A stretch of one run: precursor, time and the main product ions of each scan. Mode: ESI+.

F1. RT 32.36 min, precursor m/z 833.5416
(184.188,21)
(469.311,15)
(492.442,16)
(523.401,28)
(552.312,100)
(592.207,56)
(647.739,42)
(648.597,68)
(704.448,58)
(735.603,17)
(746.483,84)
(753.716,27)
(770.528,33)
(773.613,25)
(774.486,34)
(775.309,16)
(790.389,18)
(797.723,18)
(802.649,15)
(806.923,24)
(812.656,18)
(815.565,53)

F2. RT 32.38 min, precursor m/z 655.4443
(283.280,4)
(331.988,5)
(355.169,4)
(370.242,7)
(371.230,5)
(383.121,4)
(391.157,16)
(391.990,26)
(393.133,10)
(447.168,48)
(448.170,77)
(449.225,100)
(509.062,5)
(536.946,4)
(566.900,6)
(570.264,7)
(595.423,11)
(598.248,4)
(599.297,37)
(610.058,6)
(637.358,14)
(638.499,5)

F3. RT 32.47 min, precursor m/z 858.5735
(184.012,41)
(589.263,11)
(601.965,10)
(640.410,18)
(641.407,9)
(673.736,19)
(738.589,9)
(760.469,17)
(771.611,25)
(778.620,9)
(784.610,10)
(798.716,39)
(800.657,13)
(801.466,9)
(814.433,12)
(822.545,19)
(827.174,10)
(828.473,9)
(830.686,9)
(840.582,100)
(841.673,12)
(842.498,15)

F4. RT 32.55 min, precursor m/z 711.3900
(185.161,23)
(311.271,29)
(449.272,25)
(497.153,27)
(523.182,23)
(589.397,23)
(591.555,39)
(611.416,24)
(626.211,54)
(647.929,20)
(650.481,21)
(651.519,54)
(652.657,40)
(653.335,69)
(655.373,53)
(667.235,43)
(669.533,26)
(681.557,32)
(692.364,39)
(693.318,100)
(694.002,53)
(701.726,50)

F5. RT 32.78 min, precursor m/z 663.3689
(107.997,2)
(111.138,2)
(125.842,3)
(179.915,3)
(184.073,9)
(184.141,3)
(190.770,2)
(258.212,3)
(291.138,3)
(325.826,2)
(373.904,2)
(399.146,5)
(434.913,5)
(462.996,3)
(495.266,29)
(527.301,8)
(545.295,2)
(551.329,19)
(557.426,3)
(605.314,100)
(607.392,3)
(645.466,2)

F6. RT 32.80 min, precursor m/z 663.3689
(343.184,4)
(348.940,4)
(389.083,4)
(474.361,3)
(475.314,4)
(489.420,7)
(527.431,24)
(551.355,12)
(579.213,4)
(603.482,9)
(605.335,20)
(607.458,100)
(608.547,6)
(617.412,13)
(621.783,5)
(627.421,7)
(629.296,4)
(632.990,4)
(644.982,25)
(645.888,9)
(652.245,4)
(653.997,3)

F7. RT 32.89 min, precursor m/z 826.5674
(184.038,59)
(306.983,13)
(469.363,14)
(569.024,13)
(590.385,10)
(608.376,11)
(610.622,10)
(619.471,23)
(641.628,40)
(685.536,12)
(728.590,14)
(739.576,33)
(740.581,11)
(741.484,15)
(746.341,13)
(766.560,17)
(767.612,82)
(768.413,22)
(770.424,43)
(790.731,14)
(808.567,100)
(809.545,31)

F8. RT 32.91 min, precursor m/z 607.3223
(225.067,12)
(226.179,13)
(227.117,8)
(251.281,3)
(265.232,9)
(269.239,11)
(270.189,19)
(271.108,8)
(279.120,6)
(280.125,9)
(281.130,8)
(336.019,20)
(337.187,20)
(338.302,11)
(339.219,14)
(399.206,45)
(400.163,100)
(401.154,88)
(495.224,4)
(571.233,3)
(581.103,4)
(589.269,5)

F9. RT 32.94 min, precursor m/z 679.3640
(183.966,9)
(267.881,7)
(473.162,6)
(519.082,4)
(559.438,4)
(563.185,6)
(581.432,9)
(594.164,6)
(603.269,4)
(605.162,7)
(606.287,4)
(617.229,6)
(619.214,15)
(621.368,100)
(622.196,4)
(636.192,7)
(649.101,5)
(650.405,5)
(651.209,8)
(660.735,11)
(661.619,22)
(662.632,40)

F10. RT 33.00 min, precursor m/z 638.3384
(300.203,9)
(311.259,15)
(339.233,6)
(397.355,6)
(415.260,6)
(433.254,5)
(451.356,8)
(525.446,7)
(526.239,8)
(551.512,6)
(555.177,7)
(556.972,9)
(579.677,5)
(581.533,6)
(582.435,20)
(583.333,100)
(595.208,8)
(597.621,7)
(616.324,11)
(621.106,25)
(622.055,5)
(624.074,7)

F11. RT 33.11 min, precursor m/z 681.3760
(140.907,3)
(147.116,13)
(158.065,3)
(184.073,8)
(219.806,3)
(223.052,10)
(250.252,4)
(262.253,36)
(263.255,11)
(321.029,25)
(377.091,49)
(397.048,2)
(432.215,3)
(441.294,5)
(453.125,3)
(474.732,3)
(495.901,3)
(499.787,3)
(509.187,4)
(529.649,3)
(621.309,100)
(622.311,3)

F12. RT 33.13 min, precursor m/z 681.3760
(262.267,2)
(470.297,4)
(483.376,2)
(621.304,100)
(622.419,9)
(636.464,2)
(638.362,2)
(663.347,9)
(664.450,4)

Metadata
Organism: Homo sapiens
MS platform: LTQ Orbitrap Velos
Preparation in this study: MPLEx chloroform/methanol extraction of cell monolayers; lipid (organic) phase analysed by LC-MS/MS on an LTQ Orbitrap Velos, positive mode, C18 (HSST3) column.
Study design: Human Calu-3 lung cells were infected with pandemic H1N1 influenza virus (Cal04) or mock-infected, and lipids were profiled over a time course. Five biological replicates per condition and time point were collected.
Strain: Calu-3
Method: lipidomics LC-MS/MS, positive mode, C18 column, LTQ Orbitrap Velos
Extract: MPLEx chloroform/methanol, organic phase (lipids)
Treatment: mock infection
Time: 48 h
Material: cultured lung cells, lipid extract
Study: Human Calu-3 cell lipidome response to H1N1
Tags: omics, lipidomics, H7N9
MassIVE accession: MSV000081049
